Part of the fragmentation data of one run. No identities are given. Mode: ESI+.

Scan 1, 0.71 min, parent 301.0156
peak_mz	Height
107.0603	129
108.0669	174
109.0684	33
110.0213	23
110.0733	31
129.1049	44
133.1019	22
136.0736	22
142.0487	27
157.0780	20
159.0820	40
159.1128	48
169.0641	73
170.0676	37
184.0733	29
185.0820	414
186.0893	999
187.0958	141
197.1664	25
204.0326	147
205.0354	29
206.0295	62
207.0341	30
219.0424	66
220.0463	28
221.0588	623
222.0609	92
223.0570	143

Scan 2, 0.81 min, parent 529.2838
peak_mz	Height
50.0188	137
120.0644	164
121.0909	135
125.0646	148
171.1424	656
199.0964	186
199.1394	578
201.0546	137
202.0988	170
214.1133	177
217.1131	999
218.1203	204
221.0540	315
231.1700	150
242.1110	188
255.0908	241
256.1017	186
288.1926	139
297.1000	527
313.1384	151
313.1698	182
314.1248	166
329.0583	180
331.1526	188
348.1755	139
441.1836	159
467.1155	142
526.0509	140

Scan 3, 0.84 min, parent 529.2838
peak_mz	Height
167.0763	133
171.1455	461
171.1996	90
184.1047	176
199.1405	333
214.1075	123
217.1108	999
218.1129	206
223.1024	165
227.0867	96
255.0881	444
256.0878	118
268.1618	227
280.0945	90
283.1032	95
286.1288	157
287.0567	103
295.1476	122
296.1134	116
297.1035	191
313.1398	253
313.1773	149
314.0709	94
314.1270	210
331.1531	469
413.1945	91
435.2144	97
436.0815	100

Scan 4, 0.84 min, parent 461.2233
peak_mz	Height
115.0472	117
116.0695	95
132.0956	92
139.0822	89
153.0639	94
157.0912	166
158.0877	75
159.0687	133
167.1114	96
173.0876	999
173.1240	432
174.1295	98
183.1222	82
184.0668	81
201.1163	133
202.0751	98
216.0918	98
223.0968	159
229.1114	98
244.1162	84
260.1152	193
285.1419	93
288.1489	96
297.1497	106
330.1246	77
331.1162	98
342.1636	98
355.1897	106

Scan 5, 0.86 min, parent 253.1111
peak_mz	Height
103.0510	134
107.0825	65
108.0411	69
110.0660	182
110.0928	67
114.0969	62
115.9549	71
120.0773	999
121.0796	176
124.1053	75
130.0698	84
133.0792	61
134.0928	106
136.0741	118
144.0761	117
145.0897	61
148.1036	163
149.0555	66
150.0542	67
154.0099	68
158.8302	75
166.0794	304
167.0872	97
170.9507	61
183.9037	63
195.9910	63
209.9647	77
213.9786	72

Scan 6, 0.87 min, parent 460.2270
peak_mz	Height
128.1001	178
130.0460	89
136.9272	111
157.0921	144
157.1288	100
167.0738	95
173.0871	999
173.1228	653
174.1227	128
175.0920	88
177.0960	95
185.0840	148
187.0999	110
201.1174	313
203.0600	121
231.0888	163
242.1135	123
248.1197	105
250.0888	89
260.0832	97
260.1178	214
261.1300	110
268.1183	90
269.1259	105
272.1673	100
288.1479	105
297.1452	160
331.1179	99

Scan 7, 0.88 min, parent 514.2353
peak_mz	Height
50.9937	142
110.0622	202
115.0424	184
120.0720	170
141.0514	190
171.0650	170
171.1419	999
173.0828	188
186.0800	191
187.1355	346
199.1347	237
202.0852	186
203.0894	293
205.0983	142
211.1061	182
212.1064	166
213.0722	319
230.1038	326
236.1311	155
244.0797	361
300.1330	341
301.1437	180
325.1982	162
344.2042	182
348.0479	182
416.1488	221
457.2234	204
457.2320	239

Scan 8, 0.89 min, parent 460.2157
peak_mz	Height
153.0593	130
157.0875	202
159.0674	278
171.0609	201
172.0636	285
173.0837	999
173.1199	946
174.0832	175
175.0763	134
185.0812	168
189.1170	122
191.0937	129
201.1131	420
203.0573	128
203.1336	137
223.1006	118
226.1089	129
231.0872	277
231.1627	217
242.1012	149
242.1416	115
243.1227	157
246.1049	129
260.0768	121
260.1061	205
268.1111	128
297.1414	158
330.1296	126

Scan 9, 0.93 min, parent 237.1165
peak_mz	Height
69.0017	74
103.0103	76
103.0496	262
105.0661	83
107.0462	94
119.0740	82
120.0774	999
121.0298	81
121.0803	126
131.0419	82
133.0716	94
134.8846	77
136.9274	165
137.0262	73
149.0569	84
152.0331	96
155.9908	74
166.0822	249
177.0460	83
180.9052	81
188.0587	101
196.0580	81
198.1427	77
199.0979	75
207.1431	74
209.9476	84
212.0409	74
216.0518	80

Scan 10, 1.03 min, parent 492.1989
peak_mz	Height
130.0954	181
138.0484	189
157.1006	276
172.0444	999
173.0469	261
187.1098	475
188.0571	368
190.0553	629
193.1073	289
208.0674	541
226.0681	212
259.0293	184
265.1213	271
265.9834	194
283.1318	245
284.0435	256
284.1048	184
284.1312	286
285.1269	552
286.1312	386
301.1433	335
302.0481	424
303.1411	746
304.1308	440
313.1999	181
340.7106	184
379.1177	743
397.1214	417

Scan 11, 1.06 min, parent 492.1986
peak_mz	Height
152.0352	290
171.1572	146
172.0445	999
190.0532	816
207.0569	139
208.0661	218
209.0676	211
225.0542	141
237.1219	161
242.0478	141
265.1175	322
266.0284	278
278.1357	157
283.1340	640
284.0404	346
284.1330	166
285.1276	840
286.1291	180
301.1460	253
302.0553	621
303.0555	137
303.1389	829
304.1515	183
345.0280	139
365.6723	144
379.1112	605
396.0645	141
397.1256	337

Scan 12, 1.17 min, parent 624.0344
peak_mz	Height
269.9381	25
331.9541	42
351.9570	25
391.9694	21
393.9690	47
413.9756	23
455.9893	42
475.9942	47
477.9871	73
540.0045	168
558.0152	67
622.0285	999
624.0286	26

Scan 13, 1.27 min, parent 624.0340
peak_mz	Height
289.9429	24
331.9529	20
351.9622	21
393.9698	46
415.9716	27
455.9843	35
475.9938	37
477.9865	68
540.0047	151
541.0131	25
558.0198	42
622.0286	999
624.0349	27

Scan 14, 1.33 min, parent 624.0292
peak_mz	Height
331.9529	27
393.9690	46
413.9745	33
415.9727	42
455.9857	35
457.9730	20
475.9927	45
477.9893	85
540.0070	150
558.0113	81
622.0293	999
624.0311	40

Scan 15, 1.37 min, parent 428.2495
peak_mz	Height
91.0147	118
102.0587	93
111.0963	94
129.1005	210
130.0879	103
141.0641	119
152.1098	164
169.1284	169
170.1392	98
185.1634	127
187.1061	999
188.1073	289
196.1454	365
197.1262	511
198.1339	144
214.1558	211
215.1364	292
229.1470	92
242.1590	165
245.1140	195
253.0951	136
266.1476	111
267.9471	106
303.1285	94
309.0754	90
316.0334	94
329.0936	106
338.2053	98

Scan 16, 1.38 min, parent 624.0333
peak_mz	Height
289.9456	26
329.9514	22
331.9541	28
393.9684	50
413.9760	26
415.9698	26
455.9849	67
475.9939	37
477.9893	70
540.0052	157
541.0042	30
558.0140	50
622.0284	999
624.0334	26

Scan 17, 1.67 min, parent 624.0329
peak_mz	Height
269.9346	24
331.9532	31
393.9704	42
413.9755	30
415.9673	35
455.9856	39
475.9945	35
477.9871	70
540.0054	175
541.0082	22
558.0173	43
622.0281	999
624.0320	24

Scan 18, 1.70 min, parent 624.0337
peak_mz	Height
351.9576	25
393.9710	41
413.9742	31
415.9732	22
455.9818	33
475.9912	40
477.9880	70
540.0058	113
558.0135	53
622.0287	999
624.0320	24

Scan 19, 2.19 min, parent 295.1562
peak_mz	Height
91.0511	139
107.0437	21
110.0678	23
118.0604	28
119.0455	227
120.0525	20
136.0716	999
137.0748	148

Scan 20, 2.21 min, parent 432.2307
peak_mz	Height
115.0464	188
129.0607	147
132.0988	218
139.0469	249
141.0990	159
156.0731	231
157.0557	604
159.1072	519
167.0415	154
174.0834	659
184.0648	999
185.0732	162
187.1008	188
202.0764	543
203.0773	166
212.0965	172
221.0842	201
224.0955	430
231.1646	216
239.0969	187
242.1066	155
256.1230	179
265.1232	235
266.1070	194
283.1310	610
284.1201	236
298.1679	178
301.1405	257

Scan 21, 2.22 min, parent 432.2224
peak_mz	Height
115.0437	265
124.0664	156
129.0590	148
132.0946	215
136.0653	153
139.0428	293
156.0672	229
157.0530	591
159.1041	731
166.0870	313
167.0363	153
174.0765	999
178.0877	139
184.0612	863
187.0970	154
202.0710	769
203.0770	178
212.0910	150
224.0899	436
231.1555	290
238.1089	124
239.0887	274
255.1302	244
265.1184	289
266.0991	183
283.1250	475
284.1119	239
301.1335	357

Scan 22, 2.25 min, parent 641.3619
peak_mz	Height
129.0952	98
136.0677	109
181.0882	162
197.1532	117
198.1108	84
214.1787	114
215.1272	795
216.1311	100
224.1329	80
224.1649	129
242.1729	102
269.1450	303
285.2130	84
294.1617	145
295.1129	148
295.1966	93
312.1383	103
313.2072	201
329.1622	130
339.1843	77
365.1986	170
382.2222	411
383.2273	115
410.2163	652
411.2143	224
427.2403	313
524.2885	78
641.3628	999

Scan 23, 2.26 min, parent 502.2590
peak_mz	Height
128.0999	47
129.0937	45
150.0472	36
155.1062	30
157.0868	52
157.1247	45
159.0666	35
159.0992	36
167.0729	34
169.1239	60
173.0858	31
173.1185	106
181.0926	32
183.1028	269
185.0805	31
186.0744	38
187.0556	32
187.0980	49
197.1168	63
198.1189	31
200.0936	50
201.1105	133
203.0910	999
204.0923	124
215.1287	49
247.0948	39
282.1669	92
302.1552	34

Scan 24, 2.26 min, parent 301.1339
peak_mz	Height
98.0590	83
103.0459	129
110.0653	207
113.9579	88
120.0735	96
124.0828	93
129.0560	109
130.0609	125
132.0960	106
136.0654	129
142.0846	112
143.1095	882
151.0696	84
156.0704	538
157.1238	999
159.1015	113
162.0923	86
171.0648	84
179.0646	83
183.0649	83
183.0982	118
188.0561	112
192.0697	99
197.1198	94
231.1636	109
235.0994	149
253.0849	102
253.1197	118

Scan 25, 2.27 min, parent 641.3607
peak_mz	Height
129.0939	193
155.1071	125
181.1214	65
185.1158	73
197.1531	68
198.1124	85
214.1811	77
215.1260	916
216.1277	122
224.1624	115
242.1708	56
269.1459	273
294.1628	79
295.1105	78
295.1935	53
299.1523	60
311.1857	55
312.1366	141
313.2044	353
329.1617	220
365.1969	123
382.2233	401
383.2271	112
410.2150	468
411.2207	87
427.2421	266
524.2932	63
641.3606	999

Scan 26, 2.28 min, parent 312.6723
peak_mz	Height
102.0482	243
107.0422	272
110.0625	919
121.0620	264
122.0617	235
129.0936	985
136.0653	999
141.0980	296
147.0534	174
181.0941	237
182.1247	255
194.0995	180
197.1493	206
201.1123	229
209.0857	225
210.0765	217
212.1357	253
217.1038	172
221.0753	241
223.1514	253
225.1071	225
247.1285	278
249.1447	304
252.1322	227
264.1509	390
274.1391	268
276.1379	198
286.1226	182

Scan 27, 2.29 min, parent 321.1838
peak_mz	Height
125.0632	307
129.0948	999
136.0672	438
139.0789	231
150.0464	231
152.1337	169
153.0928	301
155.1086	267
157.1235	286
163.0762	164
169.1217	207
181.0864	339
197.1530	836
198.1118	338
214.1786	223
215.1261	744
224.1617	790
225.1475	294
226.1062	171
251.1358	175
252.1559	244
266.1691	172
269.1451	569
294.1637	198
295.1127	213
295.1971	257
296.1833	184
313.2061	260

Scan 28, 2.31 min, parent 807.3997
peak_mz	Height
126.0541	407
138.0544	202
144.0678	105
168.0667	265
169.0662	98
187.1124	177
204.0865	999
214.1571	100
246.1031	150
276.1141	100
338.0998	105
357.6888	100
359.2318	107
375.1410	100
390.2043	101
391.2022	105
448.2353	192
458.1243	105
476.7449	104
479.7183	108
514.7336	108
516.2747	108
551.3463	107
563.7834	111
584.2862	107
585.3053	101
651.0737	102
805.4755	160

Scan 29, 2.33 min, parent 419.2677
peak_mz	Height
98.0635	132
110.0755	183
116.0750	619
120.0849	157
129.1067	461
130.0687	142
132.0879	126
136.0815	361
143.0866	683
145.0675	148
155.1243	155
159.0947	200
161.0980	999
171.0836	779
173.1360	701
188.0781	128
189.0943	647
190.0991	123
191.0947	134
201.1303	225
212.1477	169
215.1482	130
217.0961	132
231.1802	497
242.1587	192
254.1568	130
270.1536	196
284.1726	180

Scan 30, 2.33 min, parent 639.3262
peak_mz	Height
101.0758	360
129.1081	158
136.0804	567
147.0835	361
148.0675	356
156.0834	184
173.1353	999
174.1388	169
201.1310	849
202.1313	166
215.1508	227
229.1268	162
237.1372	146
246.1340	176
247.1181	404
264.1454	273
275.1157	169
292.1422	149
310.1555	156
311.1417	321
312.1683	357
329.1947	496
330.1876	157
421.1925	365
422.1820	189
439.1960	158
440.2005	152
637.3534	147

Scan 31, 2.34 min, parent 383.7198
peak_mz	Height
104.0568	213
110.0746	479
111.0786	214
120.0851	234
126.0602	191
129.1077	634
136.0802	686
147.0491	168
147.1189	167
167.1292	197
173.0971	192
173.1355	999
174.1358	182
181.1110	212
183.1523	158
202.1342	161
226.1261	161
240.1440	308
244.1724	308
251.1150	276
253.1073	308
253.1794	177
272.1370	182
285.1423	194
295.1760	207
341.2253	276
355.1722	170
373.1896	199

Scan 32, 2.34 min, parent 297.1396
peak_mz	Height
91.0575	44
93.0728	41
102.0542	35
103.0576	136
104.0597	51
110.0757	117
112.0913	45
119.0529	45
120.0862	999
121.0867	128
122.0851	42
129.1070	68
130.0553	35
132.0863	55
133.0362	81
134.0403	39
136.0822	119
150.0641	99
156.0838	40
158.0989	57
170.0696	46
176.0956	35
201.0915	46
205.1026	36
210.0891	34
256.1249	36
272.1494	50
273.1494	39

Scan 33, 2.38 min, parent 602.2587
peak_mz	Height
129.0534	114
141.0522	167
169.1175	138
173.0393	153
189.1052	196
196.1258	538
197.1103	999
198.0687	133
198.1134	126
214.1346	963
215.1363	142
224.1180	214
225.1022	559
226.1044	107
242.1266	314
244.0700	228
282.1194	158
286.1118	195
351.1338	351
396.1493	348
397.1355	826
398.1368	156
414.1591	107
468.1653	184
485.1902	187
584.2496	316
585.2489	108
602.2567	160

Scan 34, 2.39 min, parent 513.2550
peak_mz	Height
101.0614	39
129.0893	47
143.1027	29
157.0814	39
157.1185	145
167.0643	55
169.1167	33
173.1120	32
181.0795	29
183.1315	28
185.1110	200
186.0677	33
186.1114	31
209.0725	34
212.0837	40
215.1190	999
216.1217	121
225.1019	54
229.1330	105
253.0949	89
294.0790	40
295.1002	263
296.1015	39
299.1434	136
311.1427	32
312.1251	87
329.1501	110
411.1496	52

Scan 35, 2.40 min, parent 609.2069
peak_mz	Height
110.0601	484
120.0708	999
121.0732	342
129.0898	666
136.0629	873
147.0624	295
156.0619	415
159.0726	389
169.0872	331
173.1115	733
182.0654	284
190.0687	298
201.1022	755
210.0679	309
217.0652	320
226.0937	342
228.0820	431
231.0743	873
235.0844	369
244.1062	335
246.0890	309
252.0748	338
269.0980	571
277.1313	284
279.1075	300
298.1278	362
316.1242	289
550.1895	338

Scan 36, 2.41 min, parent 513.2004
peak_mz	Height
101.0502	68
129.0766	46
136.0486	43
143.0900	54
157.1013	183
167.0478	29
169.0997	46
171.0766	37
173.0926	44
181.0596	54
184.0716	47
185.0906	197
186.0503	43
209.0495	42
212.0610	41
215.0957	999
216.0980	125
225.0785	78
229.1080	95
253.0688	92
282.0893	30
295.0696	184
299.1111	108
311.1096	33
312.0934	77
325.1229	31
329.1169	87
411.1059	41

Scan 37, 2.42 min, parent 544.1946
peak_mz	Height
105.0442	181
129.0768	529
136.0466	104
143.0888	261
171.0785	211
172.0797	100
181.0259	191
181.0589	105
182.0436	82
188.0675	94
199.0308	165
199.0673	88
199.1400	88
200.0985	209
201.0863	114
203.0616	98
215.0941	87
216.0542	999
217.0543	84
240.0857	83
243.0858	90
245.0257	173
252.0829	130
270.0915	106
279.0787	297
286.0837	135
329.1124	274
330.1151	104

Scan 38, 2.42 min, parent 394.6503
peak_mz	Height
110.0471	121
120.0559	354
129.0398	148
129.0763	999
136.0497	187
138.0635	168
155.0869	168
166.0520	196
171.0398	180
182.0911	445
183.0760	828
195.0727	274
197.0889	136
197.1237	155
200.0979	327
203.0958	103
209.0484	190
212.0962	105
226.0726	302
237.0755	186
242.1020	155
244.0793	319
270.1289	116
295.1033	123
327.1024	134
339.1359	153
345.1071	100
393.1303	158

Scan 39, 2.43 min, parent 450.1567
peak_mz	Height
101.0503	372
102.0345	248
127.0614	791
129.0770	571
132.0749	550
136.0480	229
155.0504	999
183.0763	305
195.0742	378
199.0690	216
227.0565	635
231.1242	214
240.0489	184
240.0867	619
241.0693	170
244.0808	278
256.0773	200
258.0550	195
266.0612	371
284.0671	744
298.0845	172
301.0909	356
315.1035	618
316.1092	173
355.0892	375
395.0773	171
412.1039	214
413.0869	174

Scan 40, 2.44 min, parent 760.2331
peak_mz	Height
101.0507	353
131.0554	111
159.0449	308
176.0674	96
200.0632	107
214.1118	92
242.1014	81
244.0432	82
259.0884	68
286.0834	151
287.0788	999
288.0806	137
329.1155	91
357.1058	141
397.0940	129
400.1397	289
401.1416	68
414.1161	131
457.1485	131
474.1620	237
554.1475	79
555.1370	70
572.1543	175
573.1567	67
602.1953	105
625.1694	71
643.1774	206
760.2334	227

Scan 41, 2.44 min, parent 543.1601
peak_mz	Height
110.0494	306
138.0391	22
166.0277	22
167.0595	23
171.1150	25
182.0450	35
195.0488	137
233.0812	23
237.0866	50
265.0771	27
279.0792	999
280.0817	147
281.0836	22
302.0376	37
306.0587	37
318.1288	39
322.0861	22
324.0667	72
336.1365	173
337.1380	43
373.0615	30
393.1464	42
439.0703	217
440.0731	43
482.1042	56
510.0931	112
511.0958	31
522.1624	49

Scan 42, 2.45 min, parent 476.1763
peak_mz	Height
110.0502	390
120.0565	455
129.0759	999
131.0913	443
132.0742	271
136.0501	386
143.0894	621
155.0887	300
157.0628	547
159.0461	344
173.0589	308
173.0916	585
175.0853	257
187.0346	302
187.0693	249
197.0861	293
201.0822	423
208.0565	380
214.1123	362
215.0960	569
225.0804	301
231.0523	268
242.1004	451
243.0893	253
243.1101	326
260.0553	504
272.0679	322
343.1354	243

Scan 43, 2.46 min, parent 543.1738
peak_mz	Height
110.0518	443
138.0416	31
166.0318	39
171.1184	39
182.0498	38
187.0390	29
195.0534	172
223.0434	29
233.0877	31
237.0930	58
265.0836	36
279.0856	999
280.0880	175
292.1616	29
302.0479	36
306.0652	51
318.1359	45
324.0730	113
336.1443	223
337.1471	48
393.1564	52
439.0814	262
440.0836	51
482.1163	67
510.1050	120
511.1065	29
522.1761	45
538.1285	40

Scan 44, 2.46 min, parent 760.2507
peak_mz	Height
101.0532	329
131.0589	103
159.0484	346
200.0669	80
214.1169	90
242.1070	117
259.0941	76
286.0899	149
287.0848	999
288.0863	116
313.0968	74
329.1232	71
351.1048	78
357.1137	169
397.1020	140
400.1472	233
414.1266	86
457.1617	125
468.1287	76
474.1727	186
554.1549	87
572.1675	185
602.2073	86
625.1858	84
643.1931	224
644.1929	76
742.2386	74
760.2504	205

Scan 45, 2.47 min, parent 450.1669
peak_mz	Height
110.0532	66
116.0495	55
120.0592	999
121.0611	53
127.0655	61
129.0799	103
132.0762	54
136.0520	102
143.0535	71
155.0541	89
157.0674	85
161.0641	223
162.0639	110
171.0451	166
173.0958	59
189.0541	153
195.0799	55
199.0741	65
207.0764	305
215.1013	675
216.1038	96
219.1111	95
227.0659	53
235.0673	105
246.0839	80
265.1068	280
284.0748	55
318.0869	91

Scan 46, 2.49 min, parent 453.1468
peak_mz	Height
103.0339	37
110.0503	35
116.0480	93
118.0635	28
120.0576	999
121.0607	96
127.0253	34
129.0771	25
136.0497	74
143.0527	35
143.0893	23
144.0515	29
145.0337	25
161.0606	240
162.0609	40
171.0432	105
172.0402	33
189.0528	110
207.0718	354
208.0739	40
219.1066	41
235.0615	86
246.0756	54
265.1038	289
266.1075	45
274.0645	23
318.0820	66
391.1245	27

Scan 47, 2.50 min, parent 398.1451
peak_mz	Height
110.0494	999
120.0564	214
122.0474	91
129.0769	143
136.0488	301
150.0371	74
156.0464	109
159.0593	81
167.0599	210
178.0998	157
187.1090	127
191.0510	99
192.0634	151
195.0513	166
199.1398	90
209.0616	89
215.0971	289
216.1049	78
223.1140	122
224.0699	250
229.1065	123
234.0535	153
237.0809	111
251.1018	123
252.0591	360
253.0666	84
337.1339	163
365.1198	149

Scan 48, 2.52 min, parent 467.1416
peak_mz	Height
104.0255	140
110.0463	248
120.0527	999
121.0567	128
129.0729	435
130.0384	140
136.0440	489
143.0874	139
159.0533	229
173.0864	173
176.0660	895
177.0701	149
183.0689	120
186.0484	157
187.0574	196
187.1002	630
197.0816	147
201.0793	280
215.0885	139
219.0829	393
221.0773	814
223.0562	128
229.0633	122
231.0589	377
232.0627	127
249.0654	249
253.0357	126
302.0929	140

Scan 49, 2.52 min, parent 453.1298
peak_mz	Height
110.0440	295
111.0517	114
120.0529	999
121.0559	167
129.0715	193
130.0337	94
136.0443	207
141.0376	89
157.0579	75
159.0527	146
161.0552	143
187.0583	100
188.0279	77
189.0426	169
201.0775	76
203.0534	117
204.0567	81
207.0638	290
215.0909	131
226.1024	83
229.1029	147
234.0392	74
235.0501	118
265.0939	172
285.0625	82
296.0882	78
318.0767	80
451.1070	88

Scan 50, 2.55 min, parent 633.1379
peak_mz	Height
110.0428	47
129.0711	48
130.0313	52
132.0500	83
132.0707	121
143.0833	194
147.0418	57
148.0251	73
157.0224	57
157.0962	999
158.0983	126
159.0532	231
160.0560	50
170.0192	67
171.0717	194
185.0843	997
186.0874	130
187.0953	74
245.1269	162
270.0597	81
288.0658	82
298.0488	99
300.0844	122
316.0532	72
316.1482	335
317.0376	173
334.0593	149
335.0572	49

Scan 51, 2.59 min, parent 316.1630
peak_mz	Height
120.0563	50
132.0769	68
146.0327	21
157.1033	999
158.1060	122
185.0923	78
188.0316	41
199.1445	31
245.1392	122
246.1398	23

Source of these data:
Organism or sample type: Homo sapiens
MS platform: maXis
Preparation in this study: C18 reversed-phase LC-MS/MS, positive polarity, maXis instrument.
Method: C18 LC-MS/MS, positive mode, maXis
Material: stool
Clinical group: inflammatory bowel disease
Study: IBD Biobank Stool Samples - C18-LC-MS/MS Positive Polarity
